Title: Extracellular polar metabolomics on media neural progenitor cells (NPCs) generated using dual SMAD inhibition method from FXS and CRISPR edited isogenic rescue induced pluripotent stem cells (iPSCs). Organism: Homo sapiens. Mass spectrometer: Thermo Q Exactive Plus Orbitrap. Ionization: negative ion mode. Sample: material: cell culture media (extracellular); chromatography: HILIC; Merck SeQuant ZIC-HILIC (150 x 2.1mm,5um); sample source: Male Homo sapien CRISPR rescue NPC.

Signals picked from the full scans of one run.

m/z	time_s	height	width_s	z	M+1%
170.942	735	2.5e6	14	1	2
83.024	735	1.4e6	30	-	-
154.946	738	5.8e6	6	-	-
134.046	741	8.7e6	9	-	-
94.979	744	2.1e7	7	-	-
76.969	744	5.4e6	6	-	-
172.957	745	1.7e7	191	1	0
76.969	749	5.5e6	7	-	-
319.064	750	1.9e6	16	-	-
145.097	752	1.6e7	16	1	7
165.018	752	7.5e5	16	1	7
209.009	754	1.3e6	14	1	10
94.979	757	2.2e7	9	-	-
134.046	757	8.8e6	13	-	-
154.946	757	6.0e6	10	-	-
76.969	757	5.4e6	12	-	-
134.046	764	9.0e6	12	-	-
232.924	765	3.4e6	216	-	-
94.992	765	8.4e5	19	-	-
94.979	770	2.3e7	13	-	-
174.954	770	1.2e6	230	-	-
154.946	774	6.5e6	10	-	-
76.969	774	5.3e6	9	-	-
94.979	775	2.1e7	10	-	-
173.103	781	2.0e7	22	-	-
131.081	782	5.6e6	20	1	6
174.107	784	1.3e6	22	-	-
369.198	784	8.5e5	21	1	13
134.046	785	9.1e6	22	-	-
94.979	787	2.1e7	10	-	-
76.969	788	5.2e6	14	-	-
192.087	788	1.3e6	66	-	-
94.992	790	9.5e5	14	-	-
94.992	794	9.5e5	13	-	-
154.946	795	6.5e6	12	-	-
173.957	795	1.9e6	228	-	-
154.946	801	5.8e6	9	-	-
76.969	803	5.0e6	12	-	-
134.046	804	8.8e6	9	-	-
76.969	806	4.7e6	6	-	-
94.979	808	2.1e7	14	-	-
154.946	808	5.6e6	4	-	-
292.892	808	1.1e6	116	-	-
310.902	808	8.3e5	114	-	-
94.992	811	1.1e6	7	-	-
112.936	811	1.0e6	13	-	-
154.946	813	5.3e6	13	-	-
94.979	817	2.0e7	6	-	-
134.046	829	9.4e6	25	-	-
94.979	832	1.9e7	9	-	-
106.040	832	7.8e6	106	-	-
154.946	837	4.7e6	23	-	-
94.979	842	2.1e7	10	-	-
76.969	842	4.8e6	29	-	-
94.979	850	2.0e7	12	-	-
134.046	852	1.0e7	23	-	-
94.992	856	1.4e6	25	-	-
76.969	858	4.7e6	13	-	-
154.946	859	4.3e6	7	-	-
94.979	862	1.9e7	12	-	-
154.946	869	4.1e6	10	-	-
94.979	875	1.9e7	10	-	-
161.045	875	6.3e6	285	-	-
133.051	875	8.5e5	6	-	-
134.046	878	1.0e7	26	-	-
125.023	879	2.2e6	277	-	-
94.992	879	1.7e6	9	-	-
154.946	888	3.2e6	4	-	-
134.046	889	9.9e6	29	-	-
76.969	891	4.1e6	75	-	-
94.979	892	1.7e7	10	-	-
94.979	902	1.7e7	12	-	-
154.946	902	2.9e6	7	-	-
154.946	910	2.7e6	6	-	-
134.046	913	9.8e6	12	-	-
161.045	913	5.8e6	12	-	-
94.992	918	2.1e6	36	-	-
154.946	926	2.4e6	9	-	-
94.979	927	1.6e7	10	-	-
135.944	927	8.5e5	155	-	-
134.046	928	1.0e7	10	-	-
161.045	928	6.2e6	10	-	-
94.979	939	1.5e7	6	-	-
154.946	940	2.0e6	10	-	-
94.979	942	1.7e7	7	-	-
562.858	946	8.2e5	129	-	-
484.880	946	3.7e6	119	1	26
134.046	949	1.0e7	17	-	-
161.045	949	6.5e6	23	-	-
486.877	949	7.3e5	116	-	-
161.045	957	5.7e6	6	-	-
94.992	959	2.9e6	41	-	-
172.957	962	3.9e6	9	-	-
94.979	970	1.6e7	13	-	-
94.992	972	3.2e6	14	-	-
